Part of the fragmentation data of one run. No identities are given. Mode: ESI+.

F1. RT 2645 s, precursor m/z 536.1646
m/z: 299.0610, 281.0504, 149.0444, 415.0354, 344.9752, 359.0276, 167.0549, 223.0629, 221.0835, 341.0167, 239.0939, 104.1068, 326.9643, 225.0422, 147.0649, 355.0686, 503.1059, 184.0724
abundance: 100, 62, 52, 48, 20, 16, 14, 10, 10, 8, 7, 6, 5, 4, 3, 3, 3, 2

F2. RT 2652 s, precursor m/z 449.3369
m/z: 431.4359, 393.4037, 391.3197, 413.3878, 417.4690, 389.2352, 432.4258, 419.4310, 291.2428, 373.2808, 403.4732, 123.1154, 407.4393, 433.1347, 365.3230, 377.1812, 109.1216, 405.4273, 267.2115, 151.1684, 305.2962, 277.2885, 191.1973, 319.3415, 351.4051, 165.0806, 193.1916, 307.3238
abundance: 100, 11, 11, 11, 9, 7, 7, 5, 5, 5, 5, 5, 5, 5, 4, 4, 3, 3, 3, 3, 3, 3, 3, 3, 3, 3, 2, 2

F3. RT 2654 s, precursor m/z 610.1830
m/z: 355.0685, 285.0087, 221.0834, 299.0608, 149.0443, 239.0939, 281.0501, 400.9834, 415.0350, 418.9940, 167.0550, 344.9749, 266.9978, 225.0422, 489.0537, 373.0795
abundance: 100, 27, 24, 22, 17, 16, 14, 10, 10, 7, 5, 4, 4, 3, 2, 2

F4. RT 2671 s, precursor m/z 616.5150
m/z: 598.4860, 558.5174, 599.5187, 607.7584, 476.4464, 141.1107, 557.4876, 560.2936, 581.4506, 556.5684, 542.4387, 485.8082, 359.1167, 529.6143, 572.5322, 584.6868, 502.5450, 573.4582, 515.3483, 580.5393, 475.5246, 600.3929, 428.5197, 360.0940, 504.5600, 544.9442, 503.5058, 361.1523
abundance: 100, 87, 58, 35, 19, 16, 15, 15, 13, 13, 13, 11, 11, 11, 10, 10, 9, 9, 9, 9, 9, 9, 8, 8, 8, 7, 7, 7

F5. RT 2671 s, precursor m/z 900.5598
m/z: 184.0724, 842.4616, 369.1804, 786.4005, 625.4594, 559.9423, 106.8946, 553.7191, 325.3127, 708.6909, 317.7156, 434.4643, 767.2535, 115.0311, 161.0300, 253.7642, 131.9782, 336.2332, 100.8942
abundance: 100, 46, 22, 22, 19, 17, 16, 16, 16, 16, 14, 14, 14, 14, 13, 13, 12, 12, 12

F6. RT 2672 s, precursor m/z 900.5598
m/z: 842.5779, 882.8087, 841.6385, 883.7815, 813.6506, 840.8842, 287.0222, 815.5452, 809.7375, 645.4891, 715.7924, 826.9944, 864.7867, 809.1204, 264.1898, 819.8965, 723.7241, 869.8831, 788.8899, 702.5997, 843.7209, 856.7646, 847.7532, 882.0732, 889.1545, 588.8695, 756.6755, 578.7114
abundance: 100, 33, 26, 21, 13, 12, 11, 10, 10, 9, 8, 6, 6, 6, 6, 4, 4, 4, 4, 4, 4, 4, 4, 3, 3, 3, 3, 3

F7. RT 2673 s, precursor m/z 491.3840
m/z: 473.4313, 433.4179, 431.4568, 435.3181, 455.4898, 474.4553, 434.4616, 459.4498, 417.3167, 403.3748, 445.4532, 463.5375, 482.8625, 123.1224, 415.4779, 389.4045, 151.1228, 363.3961, 347.4279, 179.1022, 323.2490
abundance: 100, 20, 17, 13, 11, 11, 8, 6, 6, 5, 5, 4, 4, 3, 3, 2, 2, 2, 2, 2, 2

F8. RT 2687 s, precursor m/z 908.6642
m/z: 255.1736, 227.1537, 891.8132, 890.9365, 648.6459, 515.4091, 531.3832, 256.0319, 487.4438, 559.5289, 387.3582, 647.5665, 665.5991
abundance: 100, 73, 27, 7, 5, 3, 3, 3, 3, 2, 2, 2, 2

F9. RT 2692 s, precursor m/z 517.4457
m/z: 405.3776, 363.3882, 502.5899, 445.4518, 499.5038
abundance: 100, 17, 13, 6, 3

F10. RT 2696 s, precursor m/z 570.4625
m/z: 369.3546, 370.3575, 123.1165, 368.3511, 570.4606, 124.1198, 312.2968, 311.2935, 313.3000, 395.3697, 329.3234, 102.0910, 396.3726, 328.3199, 125.1231, 330.3259
abundance: 100, 55, 52, 45, 24, 23, 14, 9, 6, 5, 5, 5, 4, 3, 2, 2

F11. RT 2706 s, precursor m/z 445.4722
m/z: 314.3583, 132.1015, 429.1060, 427.4157, 315.0099, 289.2589, 307.2719, 389.3980
abundance: 100, 66, 42, 26, 6, 5, 4, 3

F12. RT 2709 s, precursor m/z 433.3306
m/z: 289.0903, 275.0419, 141.0790, 127.0246, 320.9699, 307.1863, 293.1069, 415.4869, 322.9044, 85.0808, 99.0391, 416.3380, 377.3871, 335.2842, 149.0607, 349.3658, 363.4263, 319.1192, 279.2345, 387.3953, 208.9831, 397.3629, 345.1227, 211.0328, 247.2247, 118.1604, 265.2699, 167.1060
abundance: 100, 91, 63, 57, 44, 39, 38, 36, 23, 21, 12, 9, 9, 8, 6, 6, 6, 6, 3, 3, 3, 3, 3, 3, 3, 3, 3, 2

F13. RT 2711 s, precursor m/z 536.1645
m/z: 299.0608, 149.0443, 281.0503, 344.9750, 415.0351, 167.0548, 359.0273, 104.1067, 221.0834, 184.0726, 225.0421, 223.0629, 341.0172, 239.0939, 326.9647, 147.0650, 355.0688
abundance: 100, 62, 61, 34, 21, 17, 15, 13, 12, 9, 8, 8, 8, 7, 7, 3, 3

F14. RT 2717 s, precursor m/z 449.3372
m/z: 431.4605, 391.3914, 123.1355, 393.4008, 151.1245, 432.4215, 433.2624, 419.4248, 165.1598, 137.1333, 193.1987, 336.3691, 421.4322, 365.4339, 275.1159, 281.2953, 333.4041, 351.2923, 291.2636, 141.0881, 321.3232, 239.2697, 205.1569, 179.1917, 177.2030, 405.4342, 331.3833
abundance: 100, 13, 10, 7, 7, 6, 6, 5, 5, 4, 4, 4, 3, 3, 3, 3, 3, 3, 3, 3, 3, 2, 2, 2, 2, 2, 2

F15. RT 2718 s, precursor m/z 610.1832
m/z: 355.0685, 285.0087, 221.0834, 299.0608, 239.0938, 149.0443, 281.0503, 400.9834, 415.0352, 418.9937, 344.9749, 167.0548, 266.9982, 255.2312, 283.2623, 225.0417, 227.1995, 489.0525
abundance: 100, 27, 25, 22, 17, 16, 13, 10, 10, 8, 5, 5, 4, 3, 3, 2, 2, 2

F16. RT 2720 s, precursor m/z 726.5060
m/z: 183.9936, 666.5446, 667.5040, 628.7469, 708.6702, 709.5912, 627.6675, 668.5341, 707.9384, 184.7932, 543.6646, 665.6956, 691.6318
abundance: 100, 15, 10, 8, 7, 7, 6, 5, 4, 3, 3, 2, 2

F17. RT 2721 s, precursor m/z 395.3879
m/z: 378.3771, 268.3098, 338.3469, 379.3899, 368.4306, 129.0327, 111.0344, 336.3555, 364.4094, 360.3986, 322.3664, 340.4048, 337.3863
abundance: 100, 45, 20, 14, 9, 8, 5, 4, 4, 4, 3, 2, 2

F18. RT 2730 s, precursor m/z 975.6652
m/z: 958.8171, 957.7407, 915.8094, 891.7490, 890.7233, 943.7916, 839.4623, 815.0699, 945.2482, 917.7350, 825.7300, 557.5824, 309.3053, 902.0275, 639.4397, 778.4611, 821.7396, 255.2093, 867.6947, 814.0342, 829.7238, 556.6458, 359.3059, 571.2794, 805.5463, 899.8899, 931.8221, 896.2048
abundance: 100, 86, 68, 55, 51, 38, 29, 27, 25, 24, 24, 23, 21, 19, 18, 17, 17, 17, 17, 16, 16, 15, 15, 14, 14, 14, 14, 13

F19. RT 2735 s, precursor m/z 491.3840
m/z: 473.5302, 431.4021, 433.4922, 434.5112, 474.4366, 417.4467, 435.4944, 472.7500, 445.6966, 403.2974, 483.1523, 123.1096, 429.5086, 454.9257, 446.4772, 463.5239, 389.4669, 456.4509, 337.3628
abundance: 100, 27, 14, 13, 10, 8, 6, 6, 5, 4, 4, 3, 3, 3, 3, 3, 2, 2, 2

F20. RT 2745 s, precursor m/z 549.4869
m/z: 493.2971, 531.4465, 265.3068, 475.4465, 541.2533, 237.1723, 489.4715, 211.1470, 513.6846, 494.4262, 532.5594, 239.2218, 491.5132, 461.3045, 247.2247, 321.3646, 437.1559, 137.0930
abundance: 100, 37, 13, 8, 7, 7, 6, 6, 6, 6, 5, 4, 4, 3, 3, 3, 2, 2

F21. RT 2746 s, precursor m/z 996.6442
m/z: 978.8483, 979.8208, 911.5449, 834.9027, 933.6486, 936.6812, 938.7045, 492.5833, 255.2868, 864.3746, 854.2179, 642.5623, 964.9240, 805.8855, 960.8676, 303.2611, 733.5536, 661.4717, 600.8804, 461.0667, 904.6716, 877.7999, 685.5680, 581.6140, 638.2000, 363.3035, 594.3276, 588.4427
abundance: 100, 71, 47, 46, 39, 37, 33, 28, 25, 25, 25, 21, 20, 18, 17, 16, 15, 15, 15, 15, 15, 14, 14, 13, 13, 13, 12, 12

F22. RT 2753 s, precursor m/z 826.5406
m/z: 184.0346, 808.6914, 739.5728, 641.6166, 767.6823, 725.7493, 741.8091, 792.8618, 766.7094, 768.7195, 818.2142, 185.0970, 726.7159, 809.7817, 685.7562, 786.0149, 340.3948, 782.6650, 815.6202, 750.4825, 708.9053, 790.6288, 627.7250, 513.6998, 686.5490, 646.6998, 745.5872, 566.6520
abundance: 100, 36, 30, 25, 17, 13, 12, 9, 9, 7, 7, 6, 6, 6, 5, 5, 5, 5, 5, 4, 4, 4, 4, 4, 4, 4, 3, 3

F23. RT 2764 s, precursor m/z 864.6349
m/z: 255.2305, 227.2108, 847.7319, 509.2940, 463.3002, 846.8545, 515.4780, 487.4677, 805.6268, 540.7560
abundance: 100, 72, 42, 40, 16, 9, 4, 4, 4, 2

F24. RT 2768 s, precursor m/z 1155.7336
m/z: 1137.9121, 1025.8213, 993.4652, 745.4303, 1111.9237, 663.5869, 1061.7323, 901.3882, 441.3719, 1083.7330, 807.6979, 469.4269, 1037.4069, 572.6338, 637.4926, 544.5350, 694.5813, 718.6391, 699.3661, 628.6055, 967.7240, 1003.6021, 1110.3494, 897.7112, 553.2573, 1095.6248, 809.6949, 1119.9711
abundance: 100, 36, 35, 30, 28, 24, 22, 19, 18, 17, 17, 16, 16, 16, 15, 15, 14, 13, 13, 12, 10, 9, 9, 8, 8, 7, 7, 6

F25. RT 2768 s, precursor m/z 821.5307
m/z: 339.2883, 385.2730, 184.0725, 227.1999, 311.2360, 255.2307, 199.1685, 483.2479, 821.5266, 649.5162, 293.2274, 309.2766, 367.2611, 133.0848, 129.0542, 557.2856, 329.2436, 121.1008, 283.2417, 638.4832, 269.2237, 465.2320, 713.4945, 163.8025, 804.4111, 650.7955, 625.0529, 778.2399
abundance: 100, 32, 32, 26, 21, 9, 9, 8, 8, 8, 7, 7, 6, 6, 5, 4, 4, 4, 4, 4, 3, 3, 3, 3, 3, 3, 3, 3

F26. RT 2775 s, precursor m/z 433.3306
m/z: 275.1427, 289.1505, 141.0461, 127.0445, 320.9252, 195.0786, 322.9623, 415.4235, 307.1700, 293.1673, 85.0982, 148.9855, 99.0653, 315.3941, 375.3528, 318.8902, 416.2900, 177.0923, 311.2937, 377.4222, 239.2893, 306.2207, 363.3663, 335.3051, 210.9904, 349.3081, 265.2230, 397.4191
abundance: 100, 90, 50, 47, 37, 35, 32, 27, 26, 24, 17, 11, 11, 8, 7, 7, 6, 6, 6, 4, 4, 3, 3, 3, 3, 3, 3, 2

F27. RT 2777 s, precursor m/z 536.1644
m/z: 299.0609, 281.0503, 149.0443, 415.0352, 344.9752, 359.0273, 167.0549, 223.0628, 221.0834, 341.0166, 104.1067, 239.0939, 326.9643, 184.0727, 225.0420, 147.0651, 503.1058, 355.0685
abundance: 100, 62, 52, 48, 23, 16, 15, 10, 10, 8, 7, 7, 5, 4, 4, 3, 3, 2

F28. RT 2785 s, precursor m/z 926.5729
m/z: 841.6296, 286.9922, 908.6500, 866.7035, 909.5308, 666.6541, 894.6284, 902.4427, 781.0044, 888.7231, 663.7321, 869.8131, 852.8678, 863.4734, 856.5940, 775.7739, 807.8093, 829.9630, 768.8607, 839.8899, 567.5179, 791.5399, 665.7672, 740.6782, 789.8645, 684.7917, 917.7123, 497.4911
abundance: 100, 88, 57, 51, 50, 32, 17, 16, 16, 14, 14, 13, 13, 10, 10, 10, 9, 9, 9, 8, 8, 8, 8, 7, 7, 7, 7, 7

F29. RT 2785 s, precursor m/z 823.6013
m/z: 340.3200, 823.6017, 623.4971, 284.1846, 202.1065, 123.1165, 402.2111, 184.0727, 366.3358, 283.2622, 324.2160, 705.5759, 422.3974, 166.1585
abundance: 100, 47, 34, 18, 16, 13, 10, 9, 6, 4, 3, 3, 3, 2

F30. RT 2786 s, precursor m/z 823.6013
m/z: 623.6048, 340.3740, 723.7333, 705.6836, 402.2645, 284.1912, 567.5037, 283.2964, 805.7196, 583.6512, 422.4672, 649.6821, 624.5606, 202.1074, 366.3937, 764.6416
abundance: 100, 61, 25, 22, 16, 15, 9, 7, 5, 4, 4, 3, 3, 3, 3, 3

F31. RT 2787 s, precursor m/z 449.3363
m/z: 431.4631, 391.4583, 413.4834, 389.4216, 393.4613, 432.3224, 123.0392, 165.1836, 309.3093, 151.0737, 137.0575, 433.2857, 417.5060, 193.1597, 139.1407, 179.1790, 403.4444, 307.3755
abundance: 100, 16, 8, 8, 7, 5, 5, 4, 4, 4, 3, 3, 3, 3, 3, 3, 2, 2

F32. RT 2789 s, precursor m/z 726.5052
m/z: 184.0318, 666.5897, 667.6328, 708.6733, 628.7787, 627.6772, 709.5737, 184.8802, 553.1709, 707.5266, 494.4207
abundance: 100, 16, 11, 7, 5, 5, 3, 3, 2, 2, 2

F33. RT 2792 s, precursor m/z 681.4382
m/z: 184.0727, 556.4688, 557.4697, 363.1707, 185.0758, 227.1994, 228.2040, 133.0851, 307.1081, 293.2077, 511.2559, 281.2440, 123.0406, 595.4667, 109.1011, 476.1555, 364.9008
abundance: 100, 32, 29, 11, 11, 10, 4, 3, 3, 3, 3, 3, 2, 2, 2, 2, 2

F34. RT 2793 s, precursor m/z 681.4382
m/z: 556.6234, 557.5501, 663.6293, 184.0662, 625.5006, 664.6316, 621.5260, 623.0230, 662.7717, 569.5957, 491.2838, 607.6058, 623.7787, 673.1307, 227.2278, 624.5341, 375.2307, 341.2889, 363.3106, 547.7543, 540.5840, 551.3617, 295.2198, 606.6384, 651.7357, 587.4899, 646.6180, 184.9543
abundance: 100, 90, 88, 51, 49, 32, 32, 24, 21, 20, 17, 16, 16, 14, 14, 14, 13, 12, 12, 11, 11, 11, 10, 10, 10, 10, 10, 9

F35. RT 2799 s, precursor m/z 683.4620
m/z: 552.7504, 665.7617, 623.5137, 664.8932, 624.5974, 666.6422, 625.5720, 648.6357, 650.5759, 609.6699, 502.6505, 585.6655, 371.4153, 553.7077, 439.4923, 607.6281, 606.9153, 647.3504, 581.6631, 649.5506, 491.4194, 637.4291, 651.7335, 595.5836, 517.6234, 311.3363, 589.5229, 557.5636
abundance: 100, 45, 25, 17, 12, 12, 8, 7, 7, 7, 7, 6, 6, 6, 6, 6, 6, 6, 5, 5, 5, 5, 5, 5, 5, 5, 4, 4

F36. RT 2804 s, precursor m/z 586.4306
m/z: 568.4657, 569.4025, 474.5801, 554.5073, 528.4813, 526.4797, 544.5675, 550.5845, 530.3931, 577.8337, 455.2278, 551.4498, 531.4747, 499.4436, 460.3250, 541.0821, 337.6549, 527.5042, 543.4964, 473.6989, 498.4129, 171.0695, 271.9026, 277.2319, 437.4635, 220.0972, 441.4581, 578.6223
abundance: 100, 94, 28, 27, 21, 18, 14, 13, 13, 13, 13, 12, 12, 11, 10, 10, 10, 10, 8, 8, 7, 7, 7, 7, 7, 7, 6, 6

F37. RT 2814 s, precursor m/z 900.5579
m/z: 184.0725, 309.2768, 281.2458, 133.0857, 314.3384, 522.9692, 414.2142, 522.1580, 377.2008, 300.0859, 216.0202, 849.8407, 186.8760, 243.9712, 450.4082, 172.8717, 819.4752, 269.1081, 530.4089, 288.7654, 97.0666
abundance: 100, 56, 52, 20, 9, 7, 6, 6, 6, 6, 6, 6, 6, 6, 5, 5, 5, 5, 5, 5, 5

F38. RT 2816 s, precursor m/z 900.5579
m/z: 309.3608, 882.7183, 883.7949, 281.2424, 715.8671, 750.6221, 813.6874, 892.2162, 815.3966, 842.6880, 870.3325, 640.5881, 875.3260, 575.6600, 851.7075, 826.5571, 857.2231, 843.3136, 561.4434, 841.0358, 716.6597, 772.6180, 780.8621, 562.4385, 614.8864, 799.6780, 597.5782, 650.6455
abundance: 100, 97, 70, 50, 44, 27, 27, 27, 19, 19, 19, 16, 15, 14, 14, 14, 13, 13, 13, 12, 12, 12, 12, 11, 11, 11, 11, 10

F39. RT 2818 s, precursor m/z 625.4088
m/z: 607.5178, 533.4258, 517.4703, 515.4399, 569.4307, 251.1127, 341.1933, 387.2322, 411.4205, 503.5080, 201.1456, 249.1902, 606.6818, 231.1122, 608.3921, 269.2024
abundance: 100, 45, 37, 28, 11, 10, 9, 9, 8, 7, 4, 3, 3, 3, 2, 2

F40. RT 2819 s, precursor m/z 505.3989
m/z: 487.4314, 488.3108, 469.5329, 407.2833, 445.4310, 417.2893, 497.0632, 447.4715, 449.3976, 431.4497, 365.3255, 408.3988, 377.4647, 401.3878, 459.5381, 389.3268, 347.4185, 361.4031, 448.7600, 477.5710, 279.3249, 393.3782, 473.5364, 463.5466, 319.3635, 391.3567, 475.6566
abundance: 100, 9, 9, 9, 8, 6, 5, 5, 5, 4, 4, 4, 3, 3, 3, 2, 2, 2, 2, 2, 2, 2, 2, 2, 2, 2, 2

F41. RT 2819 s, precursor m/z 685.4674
m/z: 359.0273, 430.0873, 360.0272, 356.0691, 355.0684, 429.0869, 341.0165, 221.0835, 342.0168, 225.0417, 149.0442, 184.0723, 239.0939, 222.0832, 285.0083, 299.0601, 300.0610, 226.0422, 286.0095, 401.9809, 281.0505, 240.0946, 476.0046, 241.2157, 295.1018, 400.9822, 419.9927, 167.0545
abundance: 100, 94, 92, 82, 69, 57, 51, 49, 46, 41, 39, 33, 29, 20, 17, 17, 16, 15, 13, 12, 12, 11, 11, 9, 9, 9, 9, 8

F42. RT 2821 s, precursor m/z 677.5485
m/z: 184.0728, 185.0762, 186.0769, 124.9994
abundance: 100, 29, 13, 3

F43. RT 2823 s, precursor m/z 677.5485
m/z: 184.0441, 185.0587, 659.6458, 186.0721
abundance: 100, 34, 24, 14

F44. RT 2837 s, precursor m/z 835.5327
m/z: 776.6659, 817.8656, 748.6788, 650.7263, 497.3745, 775.8136, 750.6493, 356.1842, 652.7537, 479.1903, 357.1466, 355.1615, 697.5862, 575.5601, 184.1213, 581.4806, 799.7765, 505.2945, 745.7649, 803.9520, 358.2156, 649.7574, 449.3301, 506.1566, 475.2850, 818.9088, 699.7952, 549.6240
abundance: 100, 54, 39, 30, 26, 25, 19, 17, 15, 14, 13, 12, 11, 10, 10, 10, 10, 9, 8, 8, 8, 7, 7, 7, 7, 6, 6, 6

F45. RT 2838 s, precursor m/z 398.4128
m/z: 380.4197, 381.3922, 299.0971, 352.4276, 368.3692, 363.3379, 338.3755, 370.4426, 339.3840, 341.8350, 199.1268, 323.3264
abundance: 100, 58, 27, 18, 11, 10, 5, 5, 5, 4, 4, 3

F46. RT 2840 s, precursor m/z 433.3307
m/z: 275.0596, 289.0779, 415.4115, 320.9306, 322.9584, 141.1490, 148.9785, 127.1287, 293.2095, 307.1709, 85.0738, 210.9611, 416.3522, 315.3207, 375.4238, 319.0514, 359.3539, 345.1947, 377.3337, 397.3128, 208.9485, 150.0620, 373.4161, 322.0696, 177.1041, 387.4691, 166.1440, 363.4248
abundance: 100, 98, 66, 61, 46, 39, 37, 37, 23, 19, 14, 9, 8, 7, 7, 7, 5, 5, 5, 4, 4, 4, 3, 3, 3, 3, 3, 3

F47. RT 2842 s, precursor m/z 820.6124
m/z: 255.2184, 227.2190, 803.6898, 802.7148, 255.8526, 481.4184, 482.2878, 761.6216, 515.4974
abundance: 100, 75, 54, 9, 4, 4, 3, 3, 2

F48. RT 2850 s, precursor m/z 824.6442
m/z: 255.2110, 227.1913, 807.7751, 765.6653, 806.6356, 283.2328, 824.6531, 256.0633, 387.3799, 359.2778, 271.2986
abundance: 100, 70, 8, 6, 5, 4, 3, 3, 3, 3, 2

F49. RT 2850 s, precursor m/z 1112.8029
m/z: 283.2625, 227.1997, 255.2310, 155.0701, 111.0439, 99.0440
abundance: 100, 96, 51, 3, 2, 2

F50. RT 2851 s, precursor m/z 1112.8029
m/z: 283.2564, 255.3092, 1095.9178, 227.1587, 1094.9696, 415.3967
abundance: 100, 34, 28, 15, 4, 3

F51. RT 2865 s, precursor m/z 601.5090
m/z: 314.2553, 315.2672, 313.2717, 583.5654, 270.1986, 269.2179, 584.6395, 271.2533, 203.1542, 227.1751, 204.1157, 309.3369, 316.1318, 369.3150, 543.5510, 345.3775, 593.1556, 368.4020
abundance: 100, 55, 51, 14, 7, 5, 5, 5, 4, 3, 3, 2, 2, 2, 2, 2, 2, 2

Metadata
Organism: Homo sapiens
MS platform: LTQ Orbitrap Velos
Run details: time: 36 h; treatment: icMERS-CoV infection; method: lipidomics LC-MS/MS, HSST3 column, positive mode; material: primary lung fibroblasts
Dataset: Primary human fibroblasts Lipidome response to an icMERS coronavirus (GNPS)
